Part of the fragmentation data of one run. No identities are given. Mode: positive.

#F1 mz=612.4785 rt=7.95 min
mz  intensity
117.0902  58
133.0838  201
175.1297  53
177.1113  155
221.1364  87
265.1604  121
313.3069  142
357.3347  95
371.2240  137
372.2212  75
507.4239  54
595.4751  999
596.4795  595
597.4849  69

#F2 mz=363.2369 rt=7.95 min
mz  intensity
105.0294  139
106.0360  89
107.0729  36
121.0277  179
149.0217  999
150.0264  105
163.0744  216
164.0775  97
167.0305  43
243.0965  63
247.1336  46
249.1369  46
265.1379  95
336.6994  44

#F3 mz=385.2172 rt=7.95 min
mz  intensity
93.0720  423
105.0704  999
107.0893  457
131.0826  322
137.0979  406
177.1569  339
201.1553  373
205.1878  356
219.2119  389
243.1151  339
303.1764  508
317.1248  322
325.2915  322
367.3366  626

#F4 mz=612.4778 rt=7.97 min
mz  intensity
133.0841  115
175.0918  62
177.1079  216
178.1188  55
221.1372  96
265.1627  57
313.3061  135
314.3050  58
371.2275  143
372.2262  54
463.3904  52
551.4412  54
595.4746  999
596.4818  393

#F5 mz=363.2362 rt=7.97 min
mz  intensity
105.0328  36
107.0359  34
111.0425  37
121.0279  86
149.0217  999
149.9640  33
150.0259  136
151.0298  45
163.0750  118
164.0754  134
167.0298  48
243.0972  38
265.1371  90
271.2505  30

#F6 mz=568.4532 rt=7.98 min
mz  intensity
105.0310  118
133.0836  121
134.0876  61
177.0882  145
177.1109  82
221.1355  89
257.0688  49
313.3105  61
327.2013  159
357.3351  104
500.2469  47
551.4493  999
552.4501  310
553.4575  83

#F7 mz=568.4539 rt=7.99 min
mz  intensity
105.0310  49
133.0838  132
177.1075  90
221.1358  67
265.1644  54
313.3066  111
327.1990  185
328.2031  78
357.3347  148
377.1924  49
485.2836  59
551.4506  999
552.4534  317
553.4536  128

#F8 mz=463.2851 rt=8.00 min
mz  intensity
101.0579  20
105.0319  121
106.0344  26
111.0418  19
112.0504  17
129.0514  89
177.0891  999
178.0923  83
179.1045  20
269.2102  16
270.2396  12
327.1732  12
341.2669  154
342.2717  32

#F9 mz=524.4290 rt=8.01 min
mz  intensity
133.0836  94
177.1091  100
221.1348  51
225.2569  24
269.2811  25
283.1730  152
284.1744  33
313.3076  122
357.3360  75
358.3393  37
463.3930  32
507.4236  999
508.4264  394
509.4287  61

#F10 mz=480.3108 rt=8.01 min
mz  intensity
105.0320  179
106.0366  20
123.0411  31
129.0531  34
177.0898  999
178.0940  107
239.1478  29
269.2096  78
341.2664  142
342.2717  36
463.3033  21
463.3955  92
464.3044  18
464.3985  50

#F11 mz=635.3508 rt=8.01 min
mz  intensity
101.0581  109
105.0314  219
124.0769  104
129.0540  104
133.0840  185
177.0891  999
201.1044  165
233.1669  104
313.2336  730
314.2376  174
377.1934  565
378.1956  374
401.2107  115
513.3376  124

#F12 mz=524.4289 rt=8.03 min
mz  intensity
133.0838  109
177.1113  170
221.1365  85
225.2542  66
265.1643  49
283.1732  238
313.3055  201
314.3116  53
357.3340  73
358.3280  50
507.4237  999
508.4252  440
509.4217  90
521.2131  70

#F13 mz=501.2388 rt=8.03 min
mz  intensity
105.0317  999
141.1133  810
177.0884  773
193.1220  415
222.1418  377
233.1711  415
268.1228  415
285.0230  358
315.1560  415
320.0918  735
334.6743  358
365.1366  377
377.1978  641
499.2826  490

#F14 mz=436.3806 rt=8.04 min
mz  intensity
107.0694  21
133.0839  118
151.0970  22
177.1098  70
178.1123  34
195.1207  358
196.1244  17
226.2631  16
313.3089  46
314.3115  34
375.3385  28
419.3702  999
420.3751  277
421.3791  35

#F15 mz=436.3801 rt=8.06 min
mz  intensity
127.1429  46
133.0853  132
153.0295  40
155.1773  35
177.1109  87
195.1204  266
231.2260  33
269.2793  41
313.3126  57
375.3452  33
376.3447  48
419.3709  999
420.3727  257
421.3754  95

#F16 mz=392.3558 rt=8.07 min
mz  intensity
127.1443  49
133.0843  268
135.0917  44
141.1600  81
149.0164  44
151.0948  999
152.0995  67
171.1135  48
225.2571  63
251.0424  90
313.3100  116
331.3166  63
375.3438  717
376.3503  291

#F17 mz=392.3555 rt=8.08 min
mz  intensity
105.0642  62
118.0788  62
133.0857  150
151.0943  999
152.0997  109
163.1148  70
169.1973  60
177.0881  111
195.1190  70
208.0312  75
251.0464  109
269.2860  91
375.3455  507
376.3470  168

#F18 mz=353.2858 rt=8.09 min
mz  intensity
105.0316  297
111.1158  283
116.0461  256
189.1364  311
236.0457  256
269.0740  324
291.0547  175
295.2708  229
331.3012  824
332.3040  513
351.2093  999

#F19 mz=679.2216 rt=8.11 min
mz  intensity
117.0881  102
133.0851  149
175.1310  54
177.1099  163
188.0982  70
199.1219  56
221.1405  59
232.1254  64
265.1594  50
337.1025  493
338.1043  168
365.1335  999
366.1342  294
367.1385  96

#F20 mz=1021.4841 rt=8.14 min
mz  intensity
105.0306  134
177.0891  185
183.0990  142
377.1918  192
477.2412  195
677.3450  161
727.3314  178
799.3854  999
800.3909  624
801.3903  166
817.4000  735
818.4061  310
819.4022  130
1018.5484  154

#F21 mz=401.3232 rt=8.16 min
mz  intensity
95.0813  173
107.0832  206
109.1026  173
131.0849  206
159.0781  198
163.0666  182
245.1177  182
292.2716  206
299.1618  215
365.3226  182
385.2928  198
399.1764  215
399.2484  999
399.3084  297

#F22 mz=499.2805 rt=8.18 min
mz  intensity
105.0331  610
109.0964  333
111.0446  361
123.0405  375
129.0556  291
149.0912  402
158.0710  319
167.1029  291
177.0887  999
201.1102  388
228.1315  333
246.1304  430
324.2383  333
465.3514  500

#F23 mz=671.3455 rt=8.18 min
mz  intensity
117.0911  887
124.0782  379
133.0844  999
164.1016  448
175.1306  370
177.1077  646
190.1166  370
199.1231  413
221.1364  612
243.1527  448
309.1876  448
329.2011  396
349.2587  508
447.2758  568

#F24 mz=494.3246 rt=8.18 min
mz  intensity
105.0320  94
123.0412  75
164.1118  51
171.1151  53
177.0892  999
178.0915  104
179.0934  67
283.2216  108
284.2595  55
355.2838  90
449.3814  69
451.3567  79
478.3231  92
479.3836  57

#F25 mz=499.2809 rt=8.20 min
mz  intensity
105.0316  558
106.0364  823
124.0481  735
177.0866  999
178.0935  646
205.1963  558
261.2139  646
264.1623  558
328.6816  676
337.2832  588
365.1344  588
465.3553  529
496.4040  558
497.3909  882

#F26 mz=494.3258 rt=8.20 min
mz  intensity
105.0327  442
106.0324  59
133.0864  65
159.1150  57
177.0893  999
178.0926  89
221.1530  62
239.1469  78
285.2745  57
338.1016  59
355.2821  175
356.2910  62
393.2461  65
449.3880  140

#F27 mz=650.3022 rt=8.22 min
mz  intensity
111.0416  65
117.0887  110
129.0504  74
133.0823  73
177.0877  491
178.0914  60
201.1090  112
328.1825  71
328.2530  74
337.1017  999
338.1051  144
339.1026  108
377.1933  145
469.3418  61

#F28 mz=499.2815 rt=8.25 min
mz  intensity
111.0780  500
112.0819  442
117.0892  500
127.1137  500
141.1108  769
175.1277  423
177.0884  999
239.0915  442
240.0886  442
261.1078  442
283.2616  461
364.3540  442
475.4258  442
479.3702  442

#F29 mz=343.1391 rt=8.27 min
mz  intensity
105.0322  535
106.0368  60
116.0653  45
163.0733  999
164.0767  382
167.0614  49
183.0989  41
221.1382  45
284.2948  41
297.1176  41
323.1542  43
341.2697  67

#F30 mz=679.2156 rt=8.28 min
mz  intensity
102.0686  61
108.0838  54
117.0906  83
133.0841  162
137.1037  75
177.0904  64
177.1084  54
221.1369  70
265.1649  81
337.1035  480
338.1065  161
365.1337  999
366.1344  311
663.4064  68

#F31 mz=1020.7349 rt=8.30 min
mz  intensity
117.0889  409
157.1151  307
173.1521  999
231.1919  307
347.2731  602
447.9268  307
463.3590  465
521.4245  295
599.2806  307
785.4550  341
857.4583  341
980.9197  295
1004.7558  363
1012.1427  307

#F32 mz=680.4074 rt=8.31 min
mz  intensity
105.0316  144
111.0418  74
117.0900  71
177.0885  441
178.0926  84
337.1023  417
338.1040  69
341.2656  345
342.2679  102
365.1338  999
366.1362  153
377.1939  304
541.3699  129
663.4072  101

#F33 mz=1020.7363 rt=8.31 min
mz  intensity
102.0678  500
115.1098  999
133.0832  518
163.1426  481
173.1486  684
175.1303  610
177.0985  518
233.1730  481
252.1647  518
291.2252  555
365.1323  666
763.4566  481
848.3010  462
1017.3846  462

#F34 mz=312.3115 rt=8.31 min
mz  intensity
105.0316  180
112.0861  213
113.9608  172
139.9878  197
149.0571  999
149.1275  164
215.1742  164
229.1626  180
257.2446  156
275.2597  156
279.1258  197
310.1453  197

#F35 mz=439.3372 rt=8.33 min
mz  intensity
107.0835  750
109.0975  588
121.1027  411
133.0970  558
149.0922  529
159.1162  999
187.1456  382
189.1632  411
205.1051  382
239.1469  529
241.1896  470
287.2355  456
399.2951  558
421.3399  588

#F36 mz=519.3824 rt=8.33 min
mz  intensity
115.1071  201
173.1516  388
177.0897  242
214.1474  214
270.2175  210
298.7383  292
500.2431  219
510.8912  999
511.3921  630
511.8969  278
512.3866  196
513.3676  639
513.8707  251
514.3685  283

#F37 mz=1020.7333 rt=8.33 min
mz  intensity
144.0845  571
173.1530  897
175.1277  999
233.1820  917
253.1918  571
289.2293  856
291.0998  612
291.2185  775
307.2539  917
403.3439  632
759.8792  571
819.7944  571
1003.7545  591
1017.4813  856

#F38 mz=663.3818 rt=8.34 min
mz  intensity
105.0332  145
111.0418  73
117.0894  56
177.0894  999
178.0931  161
201.1084  120
341.2668  616
342.2701  250
369.2226  71
377.1932  501
378.1952  161
387.2349  122
541.3730  171
542.3807  72

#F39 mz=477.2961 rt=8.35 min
mz  intensity
105.0307  558
126.0825  793
195.1218  617
201.1609  793
202.1632  558
255.2017  558
265.0129  676
285.2108  617
337.0950  999
343.2318  646
365.2010  617
391.3247  705
435.3690  705
475.3221  940

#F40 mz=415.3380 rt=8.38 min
mz  intensity
94.0758  388
105.0681  611
131.0871  388
133.0497  343
135.1194  343
147.1144  715
150.1124  417
157.1001  373
167.1179  373
179.1364  373
183.1339  358
397.3451  567
401.2142  999
413.2669  477

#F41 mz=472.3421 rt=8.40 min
mz  intensity
107.0481  103
124.0813  33
125.0576  85
135.0405  68
153.0534  363
154.0548  41
171.0635  999
172.0687  186
189.0716  64
213.0768  45
283.1890  189
284.1940  44
395.3092  39
413.2829  34

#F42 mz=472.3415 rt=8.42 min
mz  intensity
97.0639  44
107.0474  39
125.0571  101
135.0435  55
153.0536  222
154.0536  40
171.0633  999
172.0685  93
173.0660  25
175.0170  24
189.0720  44
283.1895  117
284.1884  38
395.3098  70

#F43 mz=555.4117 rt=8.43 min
mz  intensity
107.0461  138
162.1253  187
190.1232  228
218.1123  173
236.1252  570
237.1322  138
252.1188  225
254.1357  999
255.1364  138
257.1033  176
309.2052  142
366.2627  982
367.2664  211
553.3806  156

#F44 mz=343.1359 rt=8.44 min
mz  intensity
93.0087  60
105.0323  686
163.0740  999
164.0756  155
176.1184  80
217.0800  67
227.1597  98
255.2346  88
281.0658  62
307.2959  57
309.1772  60
311.2152  104
340.3463  67
340.3756  57

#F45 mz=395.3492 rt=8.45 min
mz  intensity
105.0680  70
128.0602  73
131.0820  80
133.0994  130
145.0984  149
147.1150  113
157.0987  84
159.1142  286
173.1285  71
213.1614  81
247.2407  71
255.2106  100
301.2841  69
393.2959  999

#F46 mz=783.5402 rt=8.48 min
mz  intensity
117.0894  325
133.0856  163
159.1358  112
177.1119  156
233.1693  121
243.1164  94
349.2561  94
393.2948  999
394.2979  222
413.2615  220
414.2665  133
505.3266  96
667.9063  101
776.1998  96

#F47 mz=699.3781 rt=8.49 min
mz  intensity
105.0322  443
108.0846  401
111.0408  471
117.0895  999
133.0846  718
157.1213  682
175.1303  528
177.0906  781
177.1077  816
188.0995  436
221.1367  640
233.1723  781
273.1824  471
355.2824  668

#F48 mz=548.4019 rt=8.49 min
mz  intensity
117.0905  89
173.1535  200
231.1938  96
232.1895  94
269.7189  148
277.2227  85
315.1912  83
347.2805  115
539.9138  999
540.4097  586
540.9167  226
541.4093  131
542.3890  281
542.8893  257

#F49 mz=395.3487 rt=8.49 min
mz  intensity
105.0703  455
109.0972  500
129.0668  500
131.0872  500
145.1005  720
149.0191  735
159.1154  999
173.1328  558
177.0866  470
195.1205  837
299.1557  558
377.3275  867
378.3337  676
393.2921  514

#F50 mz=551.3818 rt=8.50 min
mz  intensity
115.1105  212
173.1505  511
231.1939  176
269.7148  215
277.2119  191
539.9081  487
540.4113  690
540.9141  284
542.3868  445
542.8938  288
543.3911  172
548.4249  760
548.9271  999
549.4257  318

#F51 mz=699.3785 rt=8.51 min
mz  intensity
115.0723  775
117.0896  953
133.0843  859
163.0757  327
175.1315  999
177.0884  617
177.1080  831
186.1245  439
195.1468  439
210.1158  589
221.1383  560
265.1602  430
367.0993  345
368.0294  327

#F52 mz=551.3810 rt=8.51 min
mz  intensity
115.1103  374
117.0894  267
173.1534  731
231.1944  476
295.2238  224
301.2141  311
539.9119  767
540.4099  924
540.9065  429
542.3920  468
542.8879  456
548.4229  999
548.9267  873
549.4274  845

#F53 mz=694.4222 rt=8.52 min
mz  intensity
105.0311  215
117.0895  190
133.0829  503
166.0898  186
175.1304  355
177.0882  999
178.0911  227
355.2791  801
356.2866  339
377.1945  702
378.1967  256
555.3885  326
677.4201  227
678.4349  206

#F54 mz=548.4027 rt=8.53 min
mz  intensity
115.1099  249
173.1524  531
214.1532  103
231.1953  144
233.1713  111
270.2188  118
289.2333  122
298.7376  108
327.7543  99
539.9100  999
540.4136  732
540.9141  426
542.3875  364
542.8913  229

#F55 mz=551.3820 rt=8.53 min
mz  intensity
115.1097  522
173.1530  628
269.7180  325
270.2213  246
301.7124  242
539.9143  746
540.4119  704
540.9133  496
542.3854  530
542.8915  397
543.3997  254
548.4245  904
548.9279  999
549.4233  428

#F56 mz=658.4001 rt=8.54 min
mz  intensity
133.0819  495
172.1126  345
175.1305  486
210.1183  415
229.1357  380
246.1495  389
267.1493  353
277.2176  362
309.2762  566
314.1314  415
353.1755  433
365.1375  601
625.5018  999
626.4990  468

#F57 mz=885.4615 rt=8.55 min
mz  intensity
105.0330  291
117.0890  307
177.0892  999
178.0941  276
201.1115  442
341.2647  375
423.1963  271
545.2313  489
563.3528  401
572.3888  333
573.3934  359
599.2816  307
745.3335  671
764.4512  349

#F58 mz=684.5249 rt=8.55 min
mz  intensity
177.1062  428
259.1546  444
295.2263  579
351.2504  539
355.2863  801
366.1410  539
367.1472  515
368.1476  595
369.2570  436
631.4882  666
649.4985  420
667.5328  983
668.5321  999
669.5462  412

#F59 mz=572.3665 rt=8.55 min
mz  intensity
133.0612  426
148.1169  442
151.0786  410
157.1026  508
183.1232  410
202.1176  606
243.1539  442
248.1237  540
249.1288  573
266.1337  639
271.1213  426
337.1023  999
569.4501  573
570.4545  442

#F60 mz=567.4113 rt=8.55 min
mz  intensity
119.0461  74
147.1146  120
159.1013  72
193.1182  117
202.1194  246
203.1243  102
220.1318  81
230.1181  78
248.1257  710
266.1370  999
267.1399  314
378.2606  457
379.2616  187
550.4230  104

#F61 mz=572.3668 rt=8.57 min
mz  intensity
133.0603  871
142.0750  531
165.0584  553
175.1100  999
179.1311  553
250.1304  765
253.1730  531
261.1122  531
266.1371  977
267.1391  786
281.2414  659
288.1182  574
425.2552  553
570.4770  574

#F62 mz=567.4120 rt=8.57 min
mz  intensity
105.0685  42
119.0472  68
147.1126  44
174.1262  53
175.1110  90
202.1213  139
220.1344  39
248.1256  310
249.1303  51
266.1364  999
267.1387  140
268.1397  50
378.2607  169
379.2661  50

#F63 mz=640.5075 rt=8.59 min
mz  intensity
133.0864  152
175.1313  164
204.1581  123
224.1100  115
232.2035  111
291.1847  107
308.8522  111
365.1315  160
389.9453  107
432.3156  111
545.8516  111
623.5157  999
624.5239  115
637.5453  119

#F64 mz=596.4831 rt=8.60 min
mz  intensity
133.0843  194
141.1072  102
177.0902  105
177.1111  178
255.2341  134
309.2730  191
327.2031  382
341.3442  270
385.3585  127
535.4561  108
579.4819  999
580.4854  471
581.4858  146
593.5123  146

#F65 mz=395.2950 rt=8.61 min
mz  intensity
105.0316  794
109.1005  538
133.0818  615
149.0219  999
151.0297  640
165.1652  564
178.0868  564
195.1180  922
196.1283  589
223.8784  538
335.2161  640
337.1737  564
348.3074  615
377.3277  564

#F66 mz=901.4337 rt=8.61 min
mz  intensity
117.0872  428
194.8385  500
221.1382  482
365.1263  517
366.1323  428
382.2338  428
463.2957  999
465.3322  500
570.8521  446
659.0312  428
773.5650  517
817.5157  428
898.5273  750
898.6887  517

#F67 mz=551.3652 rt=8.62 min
mz  intensity
107.0832  76
133.0855  120
177.1126  138
221.1310  73
234.1039  76
272.6964  85
283.1711  234
342.3405  105
386.3748  103
527.9825  76
535.4539  999
536.4573  507
537.4550  82
549.4063  100

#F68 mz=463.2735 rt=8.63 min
mz  intensity
91.0518  275
93.0681  337
105.0316  287
123.0360  300
127.0734  300
139.0720  487
147.0662  287
167.0743  275
184.1362  337
195.1233  500
241.1531  312
323.1357  425
337.1546  999
447.3868  549

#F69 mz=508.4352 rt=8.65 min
mz  intensity
131.1025  290
133.0855  90
145.1222  154
177.0887  109
177.1114  100
227.1257  95
232.1460  66
239.1473  346
255.2271  74
369.2357  138
385.3648  71
464.2963  71
491.4270  999
492.4342  228

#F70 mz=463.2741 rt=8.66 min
mz  intensity
129.0555  88
133.0854  78
177.1087  93
195.1223  448
196.9924  96
254.2940  70
323.1413  103
337.1497  111
339.1553  67
341.3404  70
425.3612  78
447.4011  999
448.4066  261
449.4100  155

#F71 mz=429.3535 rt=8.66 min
mz  intensity
93.0700  421
99.0791  252
135.0778  263
145.1014  263
147.1120  242
185.0978  242
195.0662  242
197.1348  263
208.9843  242
253.1982  400
365.1363  263
409.3475  284
411.3505  526
427.2838  999

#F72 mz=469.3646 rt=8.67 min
mz  intensity
106.0406  477
149.0668  477
172.1099  477
175.0126  999
228.0415  454
239.1391  454
283.1796  500
375.3390  477
411.3370  613
427.2781  454
432.0758  431
445.3217  431
449.4150  363
466.3816  500

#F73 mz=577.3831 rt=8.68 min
mz  intensity
115.1108  219
117.0888  272
141.1132  287
173.1518  999
175.1293  224
214.1523  334
231.1930  292
233.1733  493
272.1945  191
289.2354  249
337.1094  189
338.3143  206
568.9271  196
569.4404  191

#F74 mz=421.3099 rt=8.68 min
mz  intensity
125.1308  182
133.0838  254
151.0952  999
183.2066  190
195.1208  301
253.2943  222
282.2592  317
337.1028  341
338.1089  230
341.3428  190
365.1327  333
402.2228  214
403.3787  634
407.3347  278

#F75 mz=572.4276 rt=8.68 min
mz  intensity
101.0574  107
201.1105  118
214.1534  46
273.1678  236
274.1684  39
337.3069  999
338.3117  226
339.3146  96
355.3198  57
465.3509  109
537.4119  119
538.4236  45
555.4237  81
556.4236  41

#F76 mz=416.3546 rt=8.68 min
mz  intensity
111.1095  23
145.1213  30
155.1030  22
163.1309  53
172.1203  37
238.2185  23
280.2298  22
281.2451  999
282.2469  226
283.2573  40
399.3430  58
400.3534  40
401.2106  80
403.2162  30

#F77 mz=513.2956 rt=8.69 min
mz  intensity
141.1074  133
147.1168  139
177.0891  999
181.1605  151
189.1172  133
193.1195  145
215.0927  139
244.0977  200
362.1299  145
365.1287  236
377.1891  315
381.2938  218
477.3977  194
510.3944  387

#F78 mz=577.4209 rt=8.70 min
mz  intensity
115.1099  159
117.0888  186
173.1507  402
231.1906  207
233.1721  124
269.7155  202
298.7350  164
327.7539  169
568.9304  999
569.4333  559
569.9367  317
570.4387  133
571.4073  335
571.9105  271

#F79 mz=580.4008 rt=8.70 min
mz  intensity
117.0873  142
141.1112  226
173.1530  437
231.1925  288
568.9333  621
569.4338  715
569.9334  286
571.4059  527
571.9135  242
577.4050  725
577.4457  829
577.9498  999
578.4058  430
578.4448  561

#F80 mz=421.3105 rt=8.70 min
mz  intensity
149.0226  749
151.0958  902
205.1052  361
223.1087  347
251.0327  375
305.2778  389
326.1383  361
337.1010  389
377.3251  361
401.2175  458
403.3754  999
404.3801  430
419.2401  375
419.2742  472

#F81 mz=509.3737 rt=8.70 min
mz  intensity
131.1055  683
141.1590  254
166.0889  141
177.0851  231
229.0813  164
239.1377  203
240.1472  135
243.0999  350
310.2339  135
369.2356  999
371.2632  152
379.2874  293
383.2504  231
473.2783  158

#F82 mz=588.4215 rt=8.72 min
mz  intensity
101.0582  59
111.0427  135
129.0529  137
201.1102  159
283.2613  20
313.2348  999
314.2388  215
315.2410  20
329.1568  61
331.2436  23
441.2788  22
459.2909  87
571.4182  115
572.4230  43

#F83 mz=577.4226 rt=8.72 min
mz  intensity
115.1100  177
117.0899  186
173.1525  324
214.1516  176
231.1950  119
269.7188  206
298.7418  111
327.7585  111
568.9324  999
569.4325  539
569.9354  167
571.4101  300
571.9116  190
572.4090  108

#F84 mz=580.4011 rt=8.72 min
mz  intensity
115.1089  253
117.0880  125
141.1121  117
173.1513  367
243.1732  128
568.9348  341
569.4354  299
569.9366  201
571.4073  391
571.9133  167
572.4110  112
577.4448  999
577.9482  792
578.4474  706

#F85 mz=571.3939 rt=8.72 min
mz  intensity
101.0589  80
111.0417  114
117.0904  91
129.0507  118
173.1505  210
185.1313  103
201.1106  213
231.1929  95
233.1728  72
313.2351  999
314.2388  152
337.3076  126
365.1356  75
463.3613  84

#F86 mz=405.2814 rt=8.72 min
mz  intensity
93.0317  78
111.0404  75
149.0211  999
150.0249  126
154.0500  82
163.0728  92
167.0049  85
167.0305  129
233.0405  88
251.0448  146
265.1372  105
293.1694  75
365.1318  119
394.2089  82

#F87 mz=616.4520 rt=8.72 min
mz  intensity
108.0874  311
151.0982  300
177.0899  544
195.1468  300
227.1999  322
284.9289  289
285.2679  289
295.1608  388
309.2749  999
313.2294  388
327.2092  300
597.5494  355
614.4192  300
614.5825  355

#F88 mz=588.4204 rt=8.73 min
mz  intensity
101.0594  89
111.0415  111
129.0523  113
201.1105  324
241.1786  117
283.2616  57
295.2257  56
313.2353  999
314.2400  181
329.1564  58
331.2449  57
459.2917  74
571.4135  153
572.4204  123

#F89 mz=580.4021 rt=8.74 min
mz  intensity
115.1105  174
117.0894  174
173.1504  367
214.1528  106
231.1922  150
269.7222  115
568.9321  386
569.4329  417
569.9349  178
571.4088  236
571.9122  162
577.4429  999
577.9478  709
578.4489  399

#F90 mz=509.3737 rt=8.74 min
mz  intensity
98.9796  488
131.1046  862
141.1643  165
145.1200  302
177.1172  180
189.1364  201
229.0830  266
239.1416  539
243.0981  352
244.0915  237
253.2141  180
369.2372  999
383.2505  704
427.2795  223

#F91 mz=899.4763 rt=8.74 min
mz  intensity
122.0610  319
175.0111  744
177.0887  999
201.1136  329
283.2715  425
441.3120  404
463.2920  329
545.2320  510
746.3351  319
778.4667  361
821.5319  319
896.7299  606
897.6661  425
897.7289  776

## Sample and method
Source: Homo sapiens
Acquired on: maXis
Material: skin swab
Study: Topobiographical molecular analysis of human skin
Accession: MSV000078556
